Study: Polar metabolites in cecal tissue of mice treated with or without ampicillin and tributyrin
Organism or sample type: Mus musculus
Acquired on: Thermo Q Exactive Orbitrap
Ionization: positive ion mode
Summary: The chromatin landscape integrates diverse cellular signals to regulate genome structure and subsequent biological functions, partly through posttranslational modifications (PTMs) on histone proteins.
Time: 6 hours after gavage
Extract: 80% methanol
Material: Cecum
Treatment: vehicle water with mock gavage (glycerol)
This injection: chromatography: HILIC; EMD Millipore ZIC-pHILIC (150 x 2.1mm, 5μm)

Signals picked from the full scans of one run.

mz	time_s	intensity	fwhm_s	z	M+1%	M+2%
849.505	114	2.7e6	13	1	55	-
867.516	114	2.7e6	13	1	53	28
836.543	114	2.1e6	13	1	51	-
838.558	114	1.7e6	13	1	50	28
860.543	114	8.9e5	13	1	53	-
385.273	116	3.0e6	11	1	27	2
766.560	118	3.5e6	13	1	44	13
792.577	118	8.5e5	9	1	39	-
603.534	120	2.1e6	14	1	40	-
576.507	120	1.0e6	16	-	-	-
577.519	122	8.5e6	13	1	37	10
601.519	122	2.1e6	14	1	33	-
742.635	122	1.4e6	14	1	42	-
698.494	122	1.2e6	11	1	45	-
627.536	122	1.2e6	16	-	-	-
536.165	122	9.8e5	11	1	31	34
869.721	122	8.0e5	9	-	-	-
654.331	123	5.9e7	12	1	36	8
637.305	123	3.4e7	12	1	35	8
531.274	123	1.2e7	11	1	38	8
621.310	123	9.7e6	11	1	35	7
663.453	123	9.6e6	11	1	52	13
638.336	123	8.4e6	11	1	41	8
668.545	123	7.7e6	11	1	51	20
548.300	123	6.6e6	11	1	37	6
666.530	123	5.9e6	11	1	43	-
615.498	123	5.8e6	11	1	43	-
633.508	123	5.6e6	11	-	-	-
617.514	123	5.6e6	11	1	42	19
642.530	123	5.5e6	11	1	43	12
631.493	123	4.1e6	11	1	46	-
591.498	123	3.6e6	11	1	40	-
607.493	123	3.4e6	11	1	40	11
652.551	123	3.0e6	11	1	46	-
589.482	123	2.9e6	11	1	39	-
650.535	123	2.8e6	11	1	47	-
613.482	123	2.8e6	11	1	31	-
575.503	123	2.5e6	16	-	-	-
670.308	123	2.4e6	14	1	39	-
714.605	123	2.3e6	14	1	56	-
670.467	123	2.3e6	11	1	44	-
640.515	123	2.2e6	11	1	54	-
629.477	123	1.9e6	11	1	38	-
599.503	123	1.7e6	14	1	38	-
682.525	123	1.6e6	11	1	44	-
684.538	123	1.6e6	11	1	63	-
653.282	123	1.6e6	11	-	-	-
605.477	123	1.5e6	11	1	41	-
674.462	123	1.4e6	9	1	40	-
624.521	123	1.2e6	11	1	62	-
664.513	123	1.1e6	11	1	44	-
467.373	123	1.1e6	11	-	-	-
648.519	123	1.0e6	11	1	32	-
493.389	123	1.0e6	11	-	-	-
573.488	123	9.6e5	12	1	39	-
867.706	123	9.2e5	9	1	50	-
635.520	123	9.1e5	11	-	-	-
654.566	123	8.8e5	11	1	58	-
391.284	125	1.2e6	12	1	24	-
675.676	125	2.2e7	7	1	51	12
678.478	125	1.9e7	14	1	40	27
810.557	125	6.5e6	14	1	46	10
634.540	125	5.3e6	12	1	41	-
854.580	125	3.8e6	14	1	42	-
636.556	125	3.5e6	12	1	42	21
610.540	125	2.1e6	11	1	40	-
608.524	125	1.8e6	11	1	29	-
626.536	125	1.5e6	12	-	-	-
560.415	125	1.4e6	14	1	38	-
662.571	125	1.4e6	12	1	39	-
604.442	125	1.3e6	14	1	33	-
458.420	125	1.2e6	12	1	31	-
516.389	125	1.2e6	12	1	37	-
632.524	125	1.1e6	12	-	-	-
445.367	125	9.7e5	16	1	26	-
524.361	125	9.4e5	9	-	-	-
491.373	125	9.4e5	11	-	-	-
652.499	125	9.1e5	12	1	37	-
608.473	125	9.0e5	12	-	-	-
528.426	125	8.9e5	9	1	36	-
692.493	125	8.8e5	16	1	41	-
660.556	125	8.8e5	12	-	-	-
480.335	125	8.8e5	16	2	61	-
488.358	125	8.3e5	14	-	-	-
338.341	127	3.5e7	7	1	24	3
393.286	127	2.2e7	14	1	23	3
226.180	127	4.6e6	10	1	14	-
228.196	127	4.1e6	10	1	14	-
376.259	127	3.9e6	14	1	23	3
336.326	127	2.6e6	14	1	24	-
244.191	127	2.4e6	10	1	13	-
414.321	127	2.2e6	14	1	24	4
310.310	127	2.0e6	9	1	20	-
354.337	127	1.9e6	12	1	22	-
119.085	127	1.9e6	5	1	11	-
352.321	127	1.7e6	12	1	21	-
370.295	127	1.3e6	14	1	21	-
313.143	127	1.1e6	14	1	19	-
209.154	127	9.9e5	10	1	13	-
590.426	127	2.3e7	12	1	35	8
546.400	127	2.2e7	14	1	34	7
634.452	127	2.1e7	16	1	38	8
502.373	127	1.8e7	12	1	29	6
722.504	127	1.4e7	16	1	42	9
458.347	127	1.3e7	14	1	31	-
766.531	127	9.9e6	14	1	43	33
647.644	127	1.6e6	7	1	36	-
687.577	127	1.5e6	34	-	-	-
450.379	127	1.4e6	12	-	-	-
648.467	127	1.2e6	14	1	34	-
441.321	127	1.1e6	12	-	-	-
576.410	127	1.0e6	14	-	-	-
751.510	127	9.2e5	9	-	-	-
620.437	127	8.9e5	10	-	-	-
532.385	127	8.5e5	16	1	46	-
752.516	127	8.0e5	17	-	-	-
736.521	127	7.9e5	14	-	-	-
415.211	128	2.1e7	14	1	27	5
390.321	128	2.6e6	14	1	24	3
355.284	128	2.0e6	14	1	22	2
373.295	128	1.6e6	14	1	24	-
281.138	128	1.3e6	16	-	-	-
422.347	128	1.1e6	12	1	22	-
816.588	129	1.4e6	12	1	65	-
862.630	129	1.2e6	19	-	-	-
778.573	129	1.0e6	19	-	-	-
331.284	130	8.9e5	14	1	18	-
835.603	130	9.5e6	21	-	-	-
795.607	130	6.5e6	21	1	55	28
790.573	130	4.8e6	19	1	52	-
818.605	130	3.4e6	18	-	-	-
831.571	130	2.6e6	21	-	-	-
749.530	130	2.3e6	23	-	-	-
774.540	130	2.0e6	14	1	50	-
858.598	130	1.6e6	19	1	58	-
776.555	130	1.2e6	17	-	-	-
822.636	130	1.1e6	19	1	50	-
821.623	130	1.1e6	19	-	-	-
790.537	130	9.7e5	9	-	-	-
453.167	130	8.7e5	9	-	-	-
772.527	130	8.4e5	10	1	49	-
655.379	130	8.3e5	7	-	-	-
432.238	132	1.2e7	14	1	26	4
836.613	132	9.2e6	19	-	-	-
856.585	132	1.5e6	17	-	-	-
860.615	132	1.5e6	18	-	-	-
753.560	132	1.2e6	26	-	-	-
353.268	134	3.0e6	16	1	23	-
369.263	134	1.1e6	18	1	23	-
351.253	134	9.3e5	18	1	19	-
832.583	134	9.1e6	19	1	51	-
750.542	134	6.3e6	23	1	41	-
748.526	134	4.7e6	21	-	-	-
822.599	134	1.8e6	19	1	56	-
773.623	134	1.7e6	21	1	20	-
819.609	134	1.6e6	18	-	-	-
754.572	134	1.1e6	21	-	-	-
404.300	135	1.0e6	14	1	23	-
808.583	136	4.8e7	19	1	50	-
806.568	136	4.5e7	19	1	49	-
834.599	136	1.8e7	21	-	-	-
794.604	136	1.3e7	19	-	-	-
792.588	136	9.4e6	19	1	55	-
830.568	136	5.3e6	19	-	-	-
764.557	136	3.6e6	19	1	49	-
768.551	136	3.2e6	21	-	-	-
820.619	136	2.2e6	19	-	-	-
792.552	136	1.3e6	23	-	-	-
777.560	136	8.2e5	17	-	-	-
782.568	137	1.3e8	21	1	50	-
784.583	137	9.4e7	23	1	46	-
786.599	137	7.3e7	23	1	46	20
810.599	137	6.9e7	21	1	50	19
780.553	137	2.1e7	23	1	49	-
766.573	137	1.3e7	21	1	52	-
768.588	137	1.2e7	21	1	46	-
770.603	137	9.8e6	21	1	48	-
742.573	137	7.9e6	25	1	52	-
837.618	137	4.9e6	21	1	83	-
724.527	137	3.8e6	25	-	-	-
804.553	137	3.3e6	18	1	44	-
716.558	137	1.9e6	25	-	-	-
794.567	137	1.5e6	21	1	45	-
764.521	137	1.5e6	25	-	-	-
778.537	137	1.3e6	19	-	-	-
798.597	137	1.0e6	19	-	-	-
738.541	137	9.7e5	21	-	-	-
741.525	137	8.7e5	19	-	-	-
758.568	139	2.2e8	23	1	47	-
760.583	139	1.4e8	23	1	43	12
756.553	139	2.7e7	23	1	47	-
744.589	139	1.1e7	25	1	47	-
772.583	139	6.4e6	23	1	55	-
746.603	139	4.7e6	28	1	46	14
686.573	139	3.5e6	37	-	-	-
754.537	139	3.3e6	21	1	50	-
770.567	139	3.0e6	21	1	52	-
796.583	139	3.0e6	23	1	52	-
752.557	139	2.7e6	28	-	-	-
740.556	139	2.1e6	25	1	41	-
685.577	139	1.1e6	32	-	-	-
802.593	139	1.0e6	21	-	-	-
730.572	139	9.6e5	25	1	50	-
728.557	139	9.0e5	28	1	60	-
295.227	141	1.8e6	21	1	21	-
732.553	141	2.8e7	23	1	44	-
730.537	141	8.2e6	23	1	49	-
744.553	141	7.6e6	21	1	43	-
746.567	141	7.4e6	23	1	48	14
725.531	141	1.7e6	27	1	62	-
769.555	141	1.5e6	23	-	-	-
798.562	141	1.4e6	20	1	40	-
742.537	141	1.3e6	27	-	-	-
765.524	141	9.3e5	16	-	-	-
717.561	141	9.3e5	27	-	-	-
706.537	143	2.5e6	23	1	46	-
740.521	143	1.3e6	21	-	-	-
704.522	143	1.3e6	20	1	61	-
163.133	144	7.9e5	11	1	9	-
734.566	144	5.4e6	27	1	40	11
718.573	144	2.5e6	25	-	-	-
718.537	144	1.5e6	20	1	37	-
800.578	144	1.1e6	21	1	51	-
826.594	144	7.9e5	28	-	-	-
774.563	146	1.9e6	18	1	43	-
776.579	146	1.2e6	14	1	42	-
772.547	146	8.0e5	20	1	59	-
330.264	148	1.9e6	14	1	20	2
652.411	148	1.4e6	14	1	34	-
816.574	148	8.7e5	18	-	-	-
696.436	148	8.2e5	12	1	62	-
520.332	150	8.5e6	13	1	23	5
564.358	150	5.5e6	13	1	26	5
608.384	150	2.9e6	14	1	23	-
627.534	150	1.3e6	16	1	46	-
814.558	150	8.6e5	20	1	45	-
599.503	150	8.0e5	20	1	38	-
258.116	151	9.1e5	11	1	11	-
476.306	152	1.1e7	13	1	22	5
790.558	152	2.0e6	20	-	-	-
812.544	152	1.3e6	21	1	61	-
811.663	152	1.1e6	23	1	54	-
193.143	153	8.4e5	11	1	9	-
480.314	153	1.9e6	18	1	34	-
836.543	153	1.8e6	20	1	56	-
432.280	155	3.1e6	13	1	19	3
788.545	155	9.3e5	21	-	-	-
388.254	157	5.9e6	11	1	18	3
172.133	157	8.4e5	20	1	10	-
650.438	157	2.2e6	20	1	38	16
566.382	157	1.0e6	16	1	30	-
344.228	158	8.2e6	13	1	15	2
729.590	159	1.9e6	20	1	43	-
457.331	159	1.2e6	14	1	27	-
703.574	162	3.8e7	18	1	45	11
689.558	162	1.7e6	14	1	43	-
622.407	162	1.2e6	16	1	37	-
482.420	162	9.1e5	14	1	31	-
300.202	164	1.9e7	11	1	13	2
283.175	164	5.9e6	11	1	12	2
272.131	164	1.3e6	9	1	17	4
270.155	164	8.5e5	11	-	-	-
701.558	164	4.6e6	16	1	41	-
480.404	164	2.5e6	12	1	31	-
731.605	164	2.3e6	20	1	43	-
675.543	164	1.6e6	14	1	39	-
474.357	164	1.3e6	12	1	36	-
585.270	164	1.2e6	12	1	35	-
478.389	164	8.7e5	11	1	34	-
594.376	164	8.5e5	16	1	43	-
239.149	166	3.2e7	9	1	11	1
256.175	166	1.9e7	9	1	11	1
454.389	166	8.5e6	11	1	29	-
476.373	166	1.4e6	9	1	40	-
456.405	166	1.4e6	12	1	39	-
719.573	166	1.2e6	43	1	45	-
192.159	167	1.6e7	7	1	9	-
428.373	167	4.8e6	9	1	29	4
230.248	167	1.2e6	9	1	16	-
452.373	168	1.4e7	9	1	26	-
448.342	168	1.0e7	9	1	30	-
450.358	168	3.5e6	9	1	32	-
580.433	168	1.5e6	12	1	47	-
195.123	169	3.8e7	9	1	9	1
426.357	169	8.5e6	9	1	26	-
424.342	169	5.8e6	9	1	26	-
212.149	169	4.1e6	9	1	9	-
568.339	169	5.9e6	9	1	33	-
548.371	169	2.1e6	9	1	28	-
550.386	169	2.0e6	9	1	33	-
538.386	169	1.9e6	9	1	30	-
552.402	169	1.7e6	11	1	30	-
446.326	169	1.4e6	9	1	27	-
570.356	169	1.2e6	7	-	-	-
572.370	169	9.2e5	11	-	-	-
400.342	171	1.1e7	9	1	25	3
114.091	171	2.2e6	7	1	6	-
398.326	171	2.0e6	7	1	26	-
372.311	171	2.0e6	7	1	20	-
89.060	171	1.8e6	9	1	5	-
391.284	171	1.1e6	9	1	24	-
133.086	171	1.0e6	9	1	5	-
408.311	171	7.9e5	11	1	23	-
496.339	171	5.6e8	9	1	26	4
524.370	171	2.6e8	9	1	29	5
520.339	171	6.8e7	9	1	28	-
522.355	171	6.3e7	7	1	30	-
502.292	171	2.2e7	9	1	28	-
544.339	171	1.7e7	7	1	29	-
510.355	171	1.3e7	9	1	29	6
480.308	171	1.1e7	9	1	26	-
494.324	171	8.4e6	9	1	23	-
526.292	171	6.8e6	9	1	35	-
482.360	171	6.6e6	9	1	29	9
480.344	171	6.2e6	9	1	25	-
468.308	171	4.5e6	9	1	22	-
466.329	171	4.5e6	9	1	21	-
464.313	171	4.3e6	9	1	25	-
546.356	171	4.3e6	9	1	36	-
508.376	171	4.2e6	9	1	28	-
438.298	171	3.7e6	7	1	36	-
500.276	171	3.6e6	9	1	20	-
512.335	171	2.2e6	9	1	25	-
542.324	171	2.0e6	7	1	22	-
506.360	171	1.9e6	7	-	-	-
510.392	171	1.9e6	9	1	26	-
530.324	171	1.8e6	11	1	32	-
528.309	171	1.6e6	11	1	35	-
518.323	171	1.6e6	9	1	29	-
478.329	171	1.3e6	9	1	38	-
508.340	171	1.3e6	9	1	25	-
442.352	171	1.2e6	9	1	29	-
444.369	171	1.1e6	9	1	30	-
550.278	171	9.3e5	9	-	-	-
536.336	171	8.1e5	7	-	-	-
694.464	171	7.9e5	9	-	-	-
151.096	173	1.7e7	7	1	6	1
168.123	173	4.3e6	7	1	6	-
357.279	173	2.3e6	7	1	26	3
410.326	173	1.2e6	9	1	27	-
373.274	173	9.7e5	9	1	27	-
593.333	173	4.3e7	9	1	40	-
595.349	173	3.3e7	9	1	38	7
591.317	173	1.8e7	7	1	39	-
482.324	173	1.4e7	9	1	26	5
454.292	173	6.1e6	7	1	25	-
801.586	173	5.9e6	7	1	56	13
480.278	173	5.0e6	7	1	29	-
533.325	173	4.4e6	7	1	31	-
478.292	173	4.0e6	9	1	34	-
516.299	173	3.7e6	7	1	27	-
498.288	173	1.9e6	7	1	30	-
540.366	173	1.8e6	9	1	43	-
583.324	173	1.4e6	9	-	-	-
799.570	173	1.3e6	7	1	47	-
666.433	173	1.2e6	9	1	43	-
462.267	173	1.1e6	7	1	23	-
601.335	173	1.1e6	9	-	-	-
555.291	173	9.1e5	7	-	-	-
260.186	174	5.2e6	7	1	14	1
426.321	174	1.8e6	9	1	27	4
526.313	175	1.9e6	9	1	29	-
246.170	178	6.2e6	11	1	13	1
412.321	178	1.3e6	18	1	30	-
241.204	180	8.3e5	23	2	32	-
212.095	183	1.9e6	27	1	7	5
171.113	183	1.8e6	25	1	9	-
104.070	185	2.7e6	34	1	5	-
88.076	185	1.4e6	106	1	5	-
118.086	214	1.9e6	106	-	-	-
86.096	214	1.1e6	217	-	-	-
627.534	244	1.6e6	35	1	45	12
599.503	249	9.0e5	33	-	-	-
457.331	255	8.6e5	36	1	33	5
184.060	256	2.6e6	11	1	8	-
144.982	256	8.3e5	20	1	5	47
836.542	258	1.5e6	38	1	57	-
812.542	258	9.8e5	40	1	49	-
585.270	266	8.2e5	29	1	36	7
104.107	276	1.4e6	167	-	-	-
426.358	278	8.8e5	18	1	29	-
448.342	278	9.4e5	22	1	32	-
202.180	282	9.5e5	16	1	12	-
400.342	284	2.6e6	11	1	25	4
424.342	284	1.1e6	16	1	27	-
568.339	284	1.4e6	13	1	39	-
391.284	285	1.2e6	11	1	24	-
524.370	286	7.5e7	12	1	28	5
522.355	286	2.0e7	11	1	32	-
544.339	286	4.7e6	11	1	37	-
480.344	286	2.0e6	11	1	25	-
546.355	286	1.4e6	12	1	40	-
123.055	287	7.3e7	7	1	7	-
244.191	287	9.5e5	9	1	15	-
372.311	287	9.5e5	7	1	22	-
496.339	287	2.6e8	9	1	27	5
520.339	287	2.9e7	9	1	28	-
510.355	287	5.3e6	9	1	31	4
494.324	287	4.0e6	9	1	24	-
508.376	287	2.0e6	11	1	23	-
